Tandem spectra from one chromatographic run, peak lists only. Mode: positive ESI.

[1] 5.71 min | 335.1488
50-100%	317.139, 335.148
15-50%	157.101, 159.117, 201.128, 229.122, 243.138, 271.133, 271.169, 275.128, 289.144, 299.127, 299.164, 317.176

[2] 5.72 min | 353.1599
50-100%	271.133, 275.127, 289.143, 317.138, 335.149, 353.159
15-50%	159.117, 201.128, 229.123, 243.138, 247.133, 261.148, 299.128, 307.154

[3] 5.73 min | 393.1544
50-100%	393.152
15-50%	255.138, 269.118, 283.133, 301.143, 311.127, 311.164, 329.139, 329.175, 347.149, 357.134, 357.171, 375.143, 375.182

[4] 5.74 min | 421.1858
50-100%	421.186
15-50%	107.086, 109.065, 311.164, 329.175, 339.160, 343.155, 357.133, 357.170, 375.140, 375.184, 385.164, 403.135, 403.178

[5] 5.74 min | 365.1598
50-100%	301.143, 347.150, 365.159
15-50%	213.128, 255.138, 259.133, 273.149, 283.133, 287.128, 301.179, 319.154, 329.138, 329.175, 347.186

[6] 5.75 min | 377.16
50-100%	377.159
15-50%	267.138, 285.148, 295.133, 313.143, 313.180, 331.154, 341.138, 359.149, 359.188
4-15%	253.123, 271.133, 299.128, 341.176

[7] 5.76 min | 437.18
50-100%	437.180
15-50%	119.086, 285.148, 295.132, 309.148, 327.159, 345.172, 355.154, 355.189, 373.165, 383.191, 391.175, 401.156, 419.169

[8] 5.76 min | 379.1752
50-100%	315.159, 361.165, 379.175
15-50%	241.123, 255.138, 269.154, 273.148, 287.128, 287.164, 297.148, 315.123, 333.170, 343.154, 361.127

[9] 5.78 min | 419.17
50-100%	419.168
15-50%	355.152, 373.165, 401.156, 401.204
4-15%	119.086, 253.123, 281.154, 309.148, 327.160, 337.181, 355.188, 383.144, 383.191

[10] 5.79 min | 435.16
50-100%	435.154
15-50%	145.101, 297.149, 325.180, 343.155, 353.138, 353.175, 371.146, 371.188, 389.156, 399.134, 399.184, 417.153, 417.203

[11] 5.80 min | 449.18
50-100%	449.179
15-50%	93.070, 95.049, 109.065, 173.096, 339.159, 367.154, 367.192, 385.161, 403.177, 413.151, 413.198, 431.165, 447.347

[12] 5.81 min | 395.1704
50-100%	285.149, 313.143, 331.154, 349.165, 359.149, 377.159, 395.168
15-50%	109.065, 229.122, 243.138, 253.122, 271.133, 303.159, 341.139

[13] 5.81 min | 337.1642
50-100%	273.149, 319.154, 337.163
15-50%	159.117, 171.117, 185.133, 213.128, 231.138, 245.154, 255.138, 259.133, 291.159, 301.143, 319.117

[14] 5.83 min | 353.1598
50-100%	229.123, 243.138, 271.133, 289.143, 307.153, 317.138, 335.148, 353.158
15-50%	107.086, 119.086, 187.112, 201.127, 247.133, 261.148

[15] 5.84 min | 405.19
50-100%	405.192
15-50%	253.122, 295.133, 295.169, 299.163, 313.144, 323.165, 341.139, 341.176, 359.150, 359.187, 369.172, 387.136, 387.186

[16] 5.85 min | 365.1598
50-100%	301.143, 347.149, 365.159
15-50%	157.102, 227.143, 241.123, 255.138, 259.132, 273.148, 283.133, 319.154, 329.138, 329.175, 347.187

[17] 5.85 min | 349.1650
50-100%	285.148, 331.154, 349.165
15-50%	119.086, 171.117, 229.123, 243.138, 257.154, 267.138, 271.133, 289.143, 303.159, 313.143, 331.191

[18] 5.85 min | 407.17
50-100%	389.160, 407.169
15-50%	269.153, 297.148, 301.143, 315.159, 325.143, 325.180, 343.155, 343.191, 361.166, 371.149, 371.187, 389.199

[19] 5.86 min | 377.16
50-100%	377.158
15-50%	267.138, 285.148, 313.143, 331.154, 341.138, 359.149, 359.187
4-15%	243.138, 271.133, 295.132, 313.179, 317.138, 341.176

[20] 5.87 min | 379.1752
50-100%	361.166, 379.175
15-50%	255.138, 269.153, 273.148, 287.164, 297.148, 301.143, 315.159, 325.144, 333.170, 343.118, 343.155, 361.127

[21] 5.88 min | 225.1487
50-100%	85.029, 123.117, 207.138
15-50%	225.149
4-15%	107.086, 121.101, 125.096, 139.112, 149.096, 151.076, 167.107
0-4%	81.070, 109.065, 109.101

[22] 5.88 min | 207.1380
50-100%	85.029, 207.138
15-50%	123.117
4-15%	119.086, 133.101, 147.080, 147.117, 149.096, 151.076, 161.096, 161.133, 189.055, 189.091, 189.128

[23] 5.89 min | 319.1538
50-100%	319.154
15-50%	133.101, 145.101, 157.101, 171.117, 185.132, 213.127, 227.143, 231.138, 255.138, 273.149, 283.133, 301.143, 301.179

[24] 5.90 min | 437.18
50-100%	89.060, 373.164, 419.166, 437.178
15-50%	107.086, 109.065, 119.086, 133.086, 133.101, 327.160, 355.154, 373.206, 401.154, 401.198

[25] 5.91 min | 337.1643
50-100%	273.149, 301.143, 319.155, 337.165
15-50%	159.117, 161.096, 171.117, 213.127, 217.122, 227.144, 231.138, 245.154, 255.138, 291.159

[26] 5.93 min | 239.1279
50-100%	193.122, 239.127
15-50%	107.086, 137.060, 175.112, 179.107, 197.117, 221.117
4-15%	93.070, 133.101, 135.117, 147.117, 161.096, 203.107

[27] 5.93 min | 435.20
50-100%	107.086, 343.155, 353.176, 371.144, 371.188, 389.156, 399.183, 417.152, 417.199
15-50%	119.085, 311.164, 325.148, 325.177, 381.174

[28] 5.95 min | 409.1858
50-100%	327.159, 345.170, 373.165, 391.178, 409.188
15-50%	109.065, 119.086, 285.149, 299.164, 331.154, 345.133, 355.154, 363.141, 363.183

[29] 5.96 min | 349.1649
50-100%	331.154, 349.164
15-50%	215.107, 229.122, 239.143, 243.138, 257.153, 267.138, 285.149, 303.159, 313.143, 313.180, 331.191
4-15%	225.128

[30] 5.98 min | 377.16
50-100%	377.158
15-50%	285.149, 313.143, 331.154, 359.149
4-15%	119.085, 225.128, 267.138, 269.153, 295.133, 313.180, 341.139, 341.176, 359.187

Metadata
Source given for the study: environmental samples
MS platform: Q Exactive
Preparation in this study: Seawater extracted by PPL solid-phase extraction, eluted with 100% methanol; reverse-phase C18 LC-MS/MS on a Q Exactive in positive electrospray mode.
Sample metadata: method: C18 reverse phase, positive ESI, Q Exactive; latitude and longitude as deposited: 34.85 N, 121.46 W; extract: PPL solid-phase extraction, methanol elution; material: seawater dissolved organic matter
Study: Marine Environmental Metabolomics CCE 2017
